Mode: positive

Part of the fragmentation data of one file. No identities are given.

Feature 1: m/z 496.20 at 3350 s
496.2000 : 100
